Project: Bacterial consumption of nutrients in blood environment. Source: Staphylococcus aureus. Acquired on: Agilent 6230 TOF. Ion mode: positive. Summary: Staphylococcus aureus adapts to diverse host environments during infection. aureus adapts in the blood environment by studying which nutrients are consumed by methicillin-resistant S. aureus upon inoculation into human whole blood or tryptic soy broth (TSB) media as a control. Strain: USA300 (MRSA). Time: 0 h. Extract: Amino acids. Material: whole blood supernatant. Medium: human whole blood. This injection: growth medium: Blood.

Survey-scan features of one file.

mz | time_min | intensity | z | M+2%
132.091 | 14.20 | 2.5e4 | - | -
428.558 | 14.20 | 1.3e4 | - | -
175.028 | 14.22 | 1.3e4 | - | -
247.192 | 14.23 | 1.2e4 | - | -
280.175 | 14.23 | 8.8e3 | - | -
151.627 | 14.25 | 2.7e4 | - | -
249.107 | 14.27 | 1.3e4 | - | -
263.174 | 14.27 | 9.3e3 | - | -
176.042 | 14.27 | 8.5e3 | - | -
235.122 | 14.28 | 1.6e4 | - | -
203.097 | 14.28 | 8.7e3 | - | -
251.121 | 14.30 | 2.1e4 | - | -
266.151 | 14.30 | 1.1e4 | - | -
315.033 | 14.30 | 7.8e3 | - | -
222.111 | 14.32 | 1.1e4 | - | -
84.995 | 14.33 | 1.3e4 | - | -
305.131 | 14.33 | 8.2e3 | - | -
297.281 | 14.35 | 1.0e4 | - | -
170.077 | 14.37 | 9.9e3 | - | -
232.106 | 14.37 | 9.6e3 | - | -
189.059 | 14.37 | 9.3e3 | - | -
188.058 | 14.37 | 8.1e3 | - | -
159.012 | 14.38 | 9.3e3 | - | -
381.215 | 14.40 | 8.2e3 | - | -
218.152 | 14.40 | 8.0e3 | - | -
293.146 | 14.42 | 2.0e4 | - | -
225.209 | 14.42 | 1.3e4 | - | -
216.081 | 14.42 | 8.4e3 | - | -
302.971 | 14.42 | 8.4e3 | - | -
246.069 | 14.43 | 1.5e4 | - | -
263.091 | 14.43 | 1.4e4 | - | -
203.100 | 14.45 | 8.4e3 | - | -
287.093 | 14.47 | 9.4e3 | - | -
251.176 | 14.47 | 8.6e3 | - | -
112.554 | 14.48 | 1.3e4 | - | -
175.026 | 14.48 | 1.3e4 | - | -
270.114 | 14.48 | 1.1e4 | - | -
290.231 | 14.48 | 8.5e3 | - | -
235.125 | 14.50 | 1.6e4 | - | -
192.080 | 14.50 | 9.0e3 | - | -
246.124 | 14.52 | 1.0e4 | - | -
266.146 | 14.52 | 1.0e4 | - | -
228.101 | 14.53 | 2.1e4 | - | -
272.091 | 14.53 | 8.8e3 | - | -
113.048 | 14.53 | 8.3e3 | - | -
281.152 | 14.55 | 1.0e4 | - | -
277.152 | 14.55 | 9.5e3 | - | -
262.097 | 14.55 | 9.5e3 | - | -
351.185 | 14.57 | 8.1e3 | - | -
307.264 | 14.58 | 1.2e4 | - | -
222.114 | 14.58 | 1.1e4 | - | -
277.147 | 14.58 | 9.8e3 | - | -
127.045 | 14.60 | 3.2e4 | - | -
295.206 | 14.60 | 1.8e4 | - | -
171.091 | 14.60 | 1.6e4 | - | -
270.110 | 14.60 | 1.3e4 | - | -
172.030 | 14.60 | 1.0e4 | - | -
238.115 | 14.60 | 1.0e4 | - | -
254.112 | 14.65 | 8.1e3 | - | -
252.985 | 14.67 | 1.3e4 | - | -
188.056 | 14.67 | 8.1e3 | - | -
233.084 | 14.68 | 1.2e4 | - | -
222.109 | 14.68 | 1.1e4 | - | -
399.262 | 14.68 | 7.9e3 | - | -
265.176 | 14.70 | 1.3e4 | - | -
323.180 | 14.70 | 7.9e3 | - | -
76.034 | 14.72 | 1.7e4 | - | -
303.095 | 14.72 | 8.4e3 | - | -
191.062 | 14.72 | 8.3e3 | - | -
281.152 | 14.73 | 1.0e4 | - | -
305.131 | 14.73 | 9.1e3 | - | -
280.170 | 14.73 | 8.2e3 | - | -
339.185 | 14.73 | 8.0e3 | - | -
223.098 | 14.75 | 1.5e4 | - | -
249.106 | 14.75 | 1.4e4 | - | -
287.092 | 14.75 | 9.5e3 | - | -
142.082 | 14.77 | 8.4e3 | - | -
132.089 | 14.78 | 2.7e4 | - | -
200.032 | 14.78 | 9.8e3 | - | -
238.119 | 14.78 | 9.5e3 | - | -
159.006 | 14.78 | 8.7e3 | - | -
142.078 | 14.80 | 7.9e3 | - | -
203.063 | 14.82 | 1.6e4 | - | -
266.145 | 14.82 | 9.1e3 | - | -
189.060 | 14.82 | 9.0e3 | - | -
196.094 | 14.83 | 1.6e4 | - | -
84.995 | 14.83 | 1.2e4 | - | -
263.171 | 14.83 | 1.1e4 | - | -
158.968 | 14.83 | 1.1e4 | - | -
327.138 | 14.83 | 9.0e3 | - | -
248.095 | 14.85 | 1.1e4 | - | -
221.112 | 14.87 | 3.3e4 | - | -
295.204 | 14.87 | 1.8e4 | - | -
264.218 | 14.87 | 1.7e4 | - | -
249.185 | 14.87 | 1.4e4 | - | -
246.069 | 14.87 | 1.4e4 | - | -
399.251 | 14.87 | 7.9e3 | - | -
104.059 | 14.87 | 7.9e3 | - | -
223.095 | 14.88 | 1.5e4 | - | -
238.114 | 14.92 | 1.0e4 | - | -
287.096 | 14.92 | 9.0e3 | - | -
273.168 | 14.92 | 7.9e3 | - | -
178.125 | 14.93 | 3.3e4 | - | -
250.181 | 14.93 | 2.8e4 | - | -
235.120 | 14.93 | 1.5e4 | - | -
170.079 | 14.93 | 1.1e4 | - | -
309.147 | 14.93 | 9.9e3 | - | -
232.105 | 14.93 | 9.6e3 | - | -
315.031 | 14.93 | 8.5e3 | - | -
191.063 | 14.93 | 8.5e3 | - | -
158.084 | 14.93 | 7.9e3 | - | -
236.097 | 14.95 | 1.0e4 | - | -
189.063 | 14.97 | 8.4e3 | - | -
228.097 | 15.00 | 2.1e4 | - | -
246.083 | 15.00 | 1.3e4 | - | -
307.134 | 15.02 | 8.5e3 | - | -
171.094 | 15.03 | 1.6e4 | - | -
235.123 | 15.03 | 1.5e4 | - | -
192.075 | 15.03 | 9.7e3 | - | -
127.045 | 15.05 | 3.3e4 | - | -
236.089 | 15.05 | 9.7e3 | - | -
279.149 | 15.07 | 1.4e4 | - | -
170.076 | 15.07 | 1.0e4 | - | -
263.174 | 15.07 | 9.6e3 | - | -
381.209 | 15.07 | 8.1e3 | - | -
327.138 | 15.08 | 8.7e3 | - | -
172.087 | 15.08 | 8.6e3 | - | -
246.068 | 15.10 | 1.5e4 | - | -
280.172 | 15.10 | 8.2e3 | - | -
277.152 | 15.12 | 1.0e4 | - | -
191.066 | 15.12 | 8.1e3 | - | -
219.060 | 15.12 | 7.9e3 | - | -
279.145 | 15.13 | 1.4e4 | - | -
303.094 | 15.13 | 8.8e3 | - | -
295.208 | 15.15 | 2.0e4 | - | -
252.989 | 15.15 | 1.1e4 | - | -
189.062 | 15.15 | 8.5e3 | - | -
237.112 | 15.20 | 2.6e4 | - | -
213.103 | 15.20 | 1.2e4 | - | -
158.997 | 15.20 | 1.1e4 | - | -
182.107 | 15.22 | 2.3e4 | - | -
293.150 | 15.22 | 2.1e4 | - | -
263.168 | 15.22 | 1.1e4 | - | -
399.245 | 15.22 | 8.0e3 | - | -
279.149 | 15.23 | 1.4e4 | - | -
147.980 | 15.23 | 9.5e3 | - | -
307.141 | 15.23 | 9.0e3 | - | -
229.122 | 15.25 | 1.7e4 | - | -
222.111 | 15.25 | 1.1e4 | - | -
246.080 | 15.27 | 1.4e4 | - | -
281.157 | 15.27 | 1.1e4 | - | -
277.148 | 15.27 | 1.0e4 | - | -
232.106 | 15.27 | 9.6e3 | - | -
198.116 | 15.30 | 1.7e4 | - | -
175.027 | 15.30 | 1.2e4 | - | -
309.143 | 15.30 | 1.1e4 | - | -
254.110 | 15.30 | 8.6e3 | - | -
305.130 | 15.30 | 8.1e3 | - | -
383.152 | 15.32 | 2.3e4 | - | -
263.091 | 15.32 | 1.5e4 | - | -
351.185 | 15.32 | 9.4e3 | - | -
191.062 | 15.32 | 9.2e3 | - | -
266.146 | 15.32 | 8.5e3 | - | -
335.032 | 15.33 | 8.7e3 | - | -
287.094 | 15.33 | 8.7e3 | - | -
232.103 | 15.35 | 9.8e3 | - | -
257.131 | 15.35 | 9.3e3 | - | -
276.083 | 15.35 | 8.4e3 | - | -
235.123 | 15.38 | 1.6e4 | - | -
171.090 | 15.38 | 1.5e4 | - | -
223.093 | 15.38 | 1.4e4 | - | -
203.103 | 15.38 | 8.1e3 | - | -
189.063 | 15.38 | 7.9e3 | - | -
293.146 | 15.40 | 2.0e4 | - | -
251.122 | 15.40 | 2.0e4 | - | -
158.999 | 15.40 | 1.0e4 | - | -
191.063 | 15.40 | 8.5e3 | - | -
322.191 | 15.42 | 2.0e4 | - | -
285.101 | 15.42 | 1.1e4 | - | -
176.045 | 15.43 | 9.0e3 | - | -
251.176 | 15.47 | 7.9e3 | - | -
251.117 | 15.48 | 1.7e4 | - | -
223.097 | 15.48 | 1.4e4 | - | -
232.107 | 15.48 | 8.6e3 | - | -
171.093 | 15.50 | 1.7e4 | - | -
399.249 | 15.50 | 8.9e3 | - | -
199.132 | 15.52 | 8.2e3 | - | -
192.100 | 15.53 | 7.8e3 | - | -
238.114 | 15.55 | 1.1e4 | - | -
280.173 | 15.55 | 7.9e3 | - | -
241.105 | 15.57 | 3.2e4 | - | -
229.121 | 15.57 | 1.8e4 | - | -
271.102 | 15.57 | 1.5e4 | - | -
175.032 | 15.57 | 1.1e4 | - | -
172.088 | 15.57 | 7.9e3 | - | -
84.995 | 15.58 | 1.5e4 | - | -
302.969 | 15.63 | 1.1e4 | - | -
188.058 | 15.63 | 1.1e4 | - | -
233.085 | 15.65 | 1.3e4 | - | -
153.074 | 15.65 | 9.3e3 | - | -
293.044 | 15.65 | 8.1e3 | - | -
172.030 | 15.67 | 1.5e4 | - | -
303.091 | 15.67 | 1.1e4 | - | -
252.986 | 15.68 | 1.4e4 | - | -
172.084 | 15.68 | 9.2e3 | - | -
189.058 | 15.68 | 8.7e3 | - | -
127.068 | 15.70 | 3.5e4 | - | -
246.066 | 15.70 | 2.0e4 | - | -
272.966 | 15.70 | 9.7e3 | - | -
205.056 | 15.72 | 1.7e4 | - | -
313.994 | 15.72 | 1.2e4 | - | -
208.560 | 15.72 | 9.8e3 | - | -
211.090 | 15.73 | 2.4e4 | - | -
223.092 | 15.73 | 1.4e4 | - | -
246.122 | 15.73 | 1.3e4 | - | -
232.102 | 15.73 | 1.2e4 | - | -
149.579 | 15.73 | 1.2e4 | - | -
170.076 | 15.73 | 1.2e4 | - | -
302.970 | 15.73 | 1.2e4 | - | -
222.106 | 15.73 | 1.1e4 | - | -
176.042 | 15.73 | 1.1e4 | - | -
179.541 | 15.73 | 9.8e3 | - | -
147.004 | 15.73 | 8.5e3 | - | -
127.032 | 15.75 | 4.7e4 | - | -
231.108 | 15.75 | 3.9e4 | - | -
293.111 | 15.75 | 1.4e4 | - | -
272.089 | 15.75 | 1.3e4 | - | -
285.095 | 15.75 | 1.1e4 | - | -
315.026 | 15.75 | 1.1e4 | - | -
142.077 | 15.75 | 1.0e4 | - | -
352.962 | 15.75 | 8.3e3 | - | -
203.061 | 15.77 | 2.0e4 | - | -
378.951 | 15.77 | 1.6e4 | - | -
221.067 | 15.77 | 1.6e4 | - | -
112.552 | 15.77 | 1.5e4 | - | -
288.113 | 15.77 | 1.1e4 | - | -
228.097 | 15.78 | 3.0e4 | - | -
56.975 | 15.78 | 1.5e4 | - | -
294.012 | 15.78 | 1.4e4 | - | -
175.028 | 15.78 | 1.3e4 | - | -
327.076 | 15.78 | 1.1e4 | - | -
219.058 | 15.78 | 8.8e3 | - | -
132.081 | 15.80 | 3.5e4 | - | -
182.103 | 15.80 | 2.4e4 | - | -
192.060 | 15.80 | 1.2e4 | - | -
192.096 | 15.80 | 8.5e3 | - | -
115.552 | 15.80 | 7.9e3 | - | -
221.116 | 15.82 | 3.1e4 | - | -
271.098 | 15.82 | 1.7e4 | - | -
322.184 | 15.82 | 1.6e4 | - | -
113.046 | 15.82 | 8.8e3 | - | -
150.572 | 15.82 | 8.0e3 | - | -
205.052 | 15.83 | 1.5e4 | - | -
233.075 | 15.85 | 1.5e4 | - | -
170.071 | 15.87 | 1.2e4 | - | -
171.077 | 15.87 | 1.1e4 | - | -
319.136 | 15.87 | 7.9e3 | - | -
337.054 | 15.88 | 1.1e4 | - | -
291.097 | 15.90 | 1.1e4 | - | -
251.111 | 15.92 | 8.4e3 | - | -
199.017 | 15.93 | 3.3e4 | - | -
322.190 | 15.93 | 1.7e4 | - | -
413.228 | 15.93 | 8.7e3 | - | -
362.980 | 15.93 | 8.0e3 | - | -
303.092 | 15.95 | 1.6e4 | - | -
233.071 | 15.95 | 1.6e4 | - | -
236.087 | 15.95 | 8.5e3 | - | -
182.100 | 15.97 | 2.2e4 | - | -
307.121 | 15.97 | 1.0e4 | - | -
273.072 | 15.97 | 1.0e4 | - | -
321.026 | 15.98 | 8.7e3 | - | -
241.100 | 16.02 | 3.8e4 | - | -
305.113 | 16.02 | 1.3e4 | - | -
307.118 | 16.02 | 1.1e4 | - | -
219.132 | 16.02 | 8.1e3 | - | -
270.110 | 16.03 | 1.5e4 | - | -
188.057 | 16.03 | 1.4e4 | - | -
249.088 | 16.03 | 9.3e3 | - | -
175.030 | 16.05 | 1.0e4 | - | -
127.043 | 16.07 | 3.8e4 | - | -
144.117 | 16.07 | 1.6e4 | - | -
279.090 | 16.07 | 1.4e4 | - | -
251.108 | 16.10 | 8.0e3 | - | -
200.025 | 16.12 | 1.5e4 | - | -
229.052 | 16.13 | 1.7e4 | - | -
285.098 | 16.13 | 1.1e4 | - | -
314.001 | 16.15 | 9.2e3 | - | -
236.088 | 16.18 | 8.9e3 | - | -
159.006 | 16.20 | 2.2e4 | - | -
291.094 | 16.20 | 1.2e4 | - | -
113.050 | 16.20 | 7.9e3 | - | -
203.060 | 16.22 | 1.8e4 | - | -
272.096 | 16.22 | 8.6e3 | - | -
159.008 | 16.23 | 2.2e4 | - | -
322.190 | 16.23 | 1.7e4 | - | -
271.105 | 16.25 | 2.2e4 | - | -
246.061 | 16.27 | 2.4e4 | - | -
237.100 | 16.27 | 1.3e4 | - | -
251.112 | 16.28 | 9.0e3 | - | -
248.082 | 16.30 | 1.3e4 | - | -
337.052 | 16.30 | 9.9e3 | - | -
293.105 | 16.32 | 1.9e4 | - | -
229.054 | 16.32 | 1.7e4 | - | -
319.137 | 16.32 | 8.0e3 | - | -
203.063 | 16.33 | 1.9e4 | - | -
171.074 | 16.33 | 1.2e4 | - | -
104.061 | 16.33 | 8.1e3 | - | -
307.117 | 16.35 | 1.2e4 | - | -
337.054 | 16.35 | 1.2e4 | - | -
142.072 | 16.35 | 1.1e4 | - | -
352.956 | 16.35 | 8.8e3 | - | -
252.988 | 16.37 | 8.6e3 | - | -
273.078 | 16.38 | 9.7e3 | - | -
178.118 | 16.38 | 9.4e3 | - | -
322.185 | 16.40 | 1.6e4 | - | -
241.095 | 16.42 | 3.5e4 | - | -
315.029 | 16.43 | 9.7e3 | - | -
132.086 | 16.45 | 3.3e4 | - | -
221.112 | 16.47 | 2.4e4 | - | -
262.086 | 16.47 | 1.1e4 | - | -
199.076 | 16.47 | 1.0e4 | - | -
113.045 | 16.47 | 8.7e3 | - | -
199.124 | 16.47 | 8.3e3 | - | -
112.552 | 16.48 | 1.4e4 | - | -
56.972 | 16.48 | 1.1e4 | - | -
252.991 | 16.48 | 8.1e3 | - | -
159.007 | 16.52 | 2.3e4 | - | -
241.091 | 16.53 | 3.3e4 | - | -
170.074 | 16.53 | 1.3e4 | - | -
285.103 | 16.53 | 1.1e4 | - | -
216.079 | 16.53 | 9.2e3 | - | -
237.105 | 16.57 | 1.3e4 | - | -
277.099 | 16.58 | 8.3e3 | - | -
322.189 | 16.60 | 1.7e4 | - | -
248.084 | 16.60 | 1.5e4 | - | -
171.076 | 16.62 | 1.3e4 | - | -
113.048 | 16.62 | 8.4e3 | - | -
127.043 | 16.63 | 3.6e4 | - | -
251.110 | 16.63 | 1.0e4 | - | -
294.016 | 16.63 | 8.4e3 | - | -
203.059 | 16.65 | 1.8e4 | - | -
302.968 | 16.67 | 9.3e3 | - | -
175.033 | 16.68 | 9.1e3 | - | -
189.060 | 16.68 | 8.4e3 | - | -
200.049 | 16.70 | 1.3e4 | - | -
176.140 | 16.70 | 8.4e3 | - | -
232.106 | 16.72 | 1.2e4 | - | -
305.107 | 16.72 | 1.1e4 | - | -
252.989 | 16.73 | 8.0e3 | - | -
213.058 | 16.77 | 4.8e4 | - | -
192.059 | 16.77 | 1.1e4 | - | -
293.170 | 16.77 | 1.0e4 | - | -
205.052 | 16.78 | 1.3e4 | - | -
199.077 | 16.80 | 9.3e3 | - | -
219.139 | 16.80 | 8.3e3 | - | -
108.106 | 16.82 | 9.7e3 | - | -
209.184 | 16.82 | 7.9e3 | - | -
212.098 | 16.83 | 8.2e3 | - | -
223.099 | 16.85 | 1.8e4 | - | -
295.133 | 16.85 | 9.2e3 | - | -
147.000 | 16.85 | 8.4e3 | - | -
171.079 | 16.88 | 1.2e4 | - | -
294.013 | 16.90 | 8.9e3 | - | -
233.073 | 16.92 | 1.5e4 | - | -
262.087 | 16.92 | 1.2e4 | - | -
219.057 | 16.92 | 1.0e4 | - | -
113.050 | 16.92 | 8.1e3 | - | -
195.063 | 16.93 | 4.7e4 | - | -
322.184 | 17.00 | 1.9e4 | - | -
191.063 | 17.00 | 9.9e3 | - | -
204.025 | 17.03 | 8.9e3 | - | -
291.098 | 17.05 | 8.9e3 | - | -
302.969 | 17.05 | 8.7e3 | - | -
302.974 | 17.08 | 9.2e3 | - | -
321.028 | 17.08 | 8.5e3 | - | -
262.088 | 17.10 | 1.2e4 | - | -
209.184 | 17.10 | 9.3e3 | - | -
172.085 | 17.11 | 1.1e4 | - | -
288.112 | 17.13 | 1.2e4 | - | -
291.094 | 17.13 | 1.0e4 | - | -
146.575 | 17.13 | 8.3e3 | - | -
254.103 | 17.13 | 8.2e3 | - | -
287.091 | 17.15 | 1.6e4 | - | -
293.169 | 17.15 | 1.2e4 | - | -
307.121 | 17.15 | 1.1e4 | - | -
272.097 | 17.15 | 1.0e4 | - | -
295.139 | 17.15 | 1.0e4 | - | -
104.059 | 17.15 | 9.2e3 | - | -
210.103 | 17.18 | 2.3e4 | - | -
276.084 | 17.18 | 9.7e3 | - | -
178.121 | 17.21 | 9.1e3 | - | -
291.098 | 17.25 | 9.3e3 | - | -
170.076 | 17.26 | 1.5e4 | - | -
285.107 | 17.26 | 1.3e4 | - | -
113.048 | 17.28 | 9.5e3 | - | -
219.132 | 17.28 | 7.9e3 | - | -
315.026 | 17.35 | 9.8e3 | - | -
153.073 | 17.35 | 8.9e3 | - | -
219.138 | 17.36 | 8.0e3 | - | -
182.991 | 17.38 | 2.0e4 | - | -
